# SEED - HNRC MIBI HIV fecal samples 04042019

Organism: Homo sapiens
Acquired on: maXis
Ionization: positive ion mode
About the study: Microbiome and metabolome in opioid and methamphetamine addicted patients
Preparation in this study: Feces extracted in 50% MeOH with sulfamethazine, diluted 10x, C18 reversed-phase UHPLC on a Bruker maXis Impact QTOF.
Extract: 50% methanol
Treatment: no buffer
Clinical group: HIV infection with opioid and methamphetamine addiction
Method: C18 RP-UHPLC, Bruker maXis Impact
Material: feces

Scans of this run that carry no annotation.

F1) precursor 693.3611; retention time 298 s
very strong (above 50% of base peak) | 168.082
strong (15-50%) | 693.360, 169.086
medium (4-15%) | 522.272, 284.145, 381.182, 199.054, 488.219, 155.029
weak (below 4%) | 248.148

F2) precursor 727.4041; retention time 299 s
very strong (above 50% of base peak) | 427.188, 426.186, 199.056, 250.161
strong (15-50%) | 251.164, 428.186, 272.200, 169.081, 482.267, 526.257

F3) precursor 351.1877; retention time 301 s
very strong (above 50% of base peak) | 168.082
strong (15-50%) | 169.089
medium (4-15%) | 156.084, 212.112, 120.082, 170.101, 250.161, 157.088, 303.143, 217.062

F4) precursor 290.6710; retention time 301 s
very strong (above 50% of base peak) | 140.054, 250.161
medium (4-15%) | 197.076, 117.071, 91.056, 120.082, 171.097, 251.164, 141.058, 129.071

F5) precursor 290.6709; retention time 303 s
very strong (above 50% of base peak) | 140.054
strong (15-50%) | 250.161
medium (4-15%) | 117.071, 91.056, 197.076, 120.082, 251.163, 141.058, 171.097, 129.071

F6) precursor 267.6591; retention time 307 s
very strong (above 50% of base peak) | 168.083, 169.090
strong (15-50%) | 144.104
medium (4-15%) | 167.074, 170.096, 197.109
weak (below 4%) | 112.079, 120.083, 129.074, 91.056

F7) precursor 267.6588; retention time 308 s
very strong (above 50% of base peak) | 168.082, 169.089
strong (15-50%) | 144.104
medium (4-15%) | 167.075, 170.094, 129.072, 120.082, 197.109
weak (below 4%) | 195.093, 112.078

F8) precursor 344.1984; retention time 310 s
very strong (above 50% of base peak) | 168.083, 240.235
strong (15-50%) | 144.103, 169.088
medium (4-15%) | 241.238, 119.089, 129.073, 252.126, 95.087, 228.232

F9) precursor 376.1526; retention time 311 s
very strong (above 50% of base peak) | 170.029, 98.007, 126.039
strong (15-50%) | 183.061, 250.160, 227.050, 201.071
medium (4-15%) | 157.081, 171.031, 268.170

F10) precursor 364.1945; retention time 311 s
very strong (above 50% of base peak) | 168.082
strong (15-50%) | 156.049, 98.007, 184.076, 270.244, 144.103, 169.086, 140.055
medium (4-15%) | 213.070, 266.157

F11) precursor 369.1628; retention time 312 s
very strong (above 50% of base peak) | 156.049
strong (15-50%) | 98.007, 213.071, 250.160, 187.091
medium (4-15%) | 157.052, 284.144, 126.039, 117.072, 251.163

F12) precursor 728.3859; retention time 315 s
very strong (above 50% of base peak) | 335.199, 728.382, 343.165
strong (15-50%) | 144.102, 336.198, 268.150, 557.290, 541.282, 253.118, 197.075

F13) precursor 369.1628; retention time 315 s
very strong (above 50% of base peak) | 98.007, 155.029
strong (15-50%) | 250.161, 138.039, 156.049, 213.071
medium (4-15%) | 187.092, 284.145, 169.081, 268.171

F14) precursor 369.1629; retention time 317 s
very strong (above 50% of base peak) | 98.007, 155.029
strong (15-50%) | 250.161, 138.039, 156.049
medium (4-15%) | 213.071, 187.092, 169.081, 284.144, 268.171

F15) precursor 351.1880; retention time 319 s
very strong (above 50% of base peak) | 168.083
strong (15-50%) | 144.103, 169.088
medium (4-15%) | 112.078, 147.121, 159.120, 117.071, 250.157

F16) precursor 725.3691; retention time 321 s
very strong (above 50% of base peak) | 268.150, 197.076, 430.234, 171.096
strong (15-50%) | 296.145, 140.055, 311.178, 269.154, 431.237
medium (4-15%) | 102.056

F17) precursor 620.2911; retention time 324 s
very strong (above 50% of base peak) | 167.120
strong (15-50%) | 195.114, 540.007, 264.118
medium (4-15%) | 477.990, 168.123, 558.019, 393.972, 475.998, 455.988

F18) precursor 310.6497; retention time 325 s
very strong (above 50% of base peak) | 167.120
strong (15-50%) | 98.007, 113.073
medium (4-15%) | 168.122, 120.081, 117.070, 250.163, 112.064, 248.144, 149.138

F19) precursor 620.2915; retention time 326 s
very strong (above 50% of base peak) | 167.120, 540.006
strong (15-50%) | 195.115, 477.991, 558.018, 264.118, 475.994, 393.973
medium (4-15%) | 455.987, 413.981

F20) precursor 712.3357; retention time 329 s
very strong (above 50% of base peak) | 268.149, 197.075
strong (15-50%) | 171.096, 296.145, 140.055, 417.202, 269.151
medium (4-15%) | 266.134, 198.080, 195.063

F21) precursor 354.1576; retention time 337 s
very strong (above 50% of base peak) | 140.055, 98.007, 250.161
strong (15-50%) | 183.060, 268.171, 145.103, 120.082
medium (4-15%) | 251.164, 309.260, 117.071

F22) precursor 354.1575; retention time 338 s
very strong (above 50% of base peak) | 140.055, 98.007, 250.161
strong (15-50%) | 183.060, 268.170, 251.165, 117.071
medium (4-15%) | 91.056, 141.059, 145.103

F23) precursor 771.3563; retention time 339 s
very strong (above 50% of base peak) | 268.151, 197.075, 171.096
strong (15-50%) | 476.222, 296.144, 311.178, 140.054, 266.133, 269.152, 410.245

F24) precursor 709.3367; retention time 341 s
very strong (above 50% of base peak) | 268.149, 197.078, 171.096
strong (15-50%) | 296.146, 168.082, 396.192, 169.082, 437.189, 266.136, 140.054

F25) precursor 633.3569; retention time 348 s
very strong (above 50% of base peak) | 633.358
strong (15-50%) | 631.360, 130.087
medium (4-15%) | 85.029, 144.102, 411.254, 274.114, 470.318, 197.098, 145.101

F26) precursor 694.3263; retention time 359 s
very strong (above 50% of base peak) | 268.149, 197.076
strong (15-50%) | 171.097, 296.144, 488.219, 140.054
medium (4-15%) | 269.151, 489.223, 297.148, 266.133

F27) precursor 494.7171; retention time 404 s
very strong (above 50% of base peak) | 140.054
strong (15-50%) | 171.096, 197.077
medium (4-15%) | 141.058, 268.149, 172.098, 250.162, 251.162, 268.105, 415.257

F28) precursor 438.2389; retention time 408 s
very strong (above 50% of base peak) | 140.054, 197.076
strong (15-50%) | 171.097, 268.148
medium (4-15%) | 250.162, 141.058, 198.078, 172.100, 142.051
weak (below 4%) | 120.083

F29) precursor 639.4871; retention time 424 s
very strong (above 50% of base peak) | 339.222, 357.232
strong (15-50%) | 321.212, 375.240, 340.222, 639.480
medium (4-15%) | 358.235, 322.214, 341.225, 376.247

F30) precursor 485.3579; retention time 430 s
very strong (above 50% of base peak) | 485.360
medium (4-15%) | 321.277, 483.308, 343.215, 395.259, 187.075, 337.208
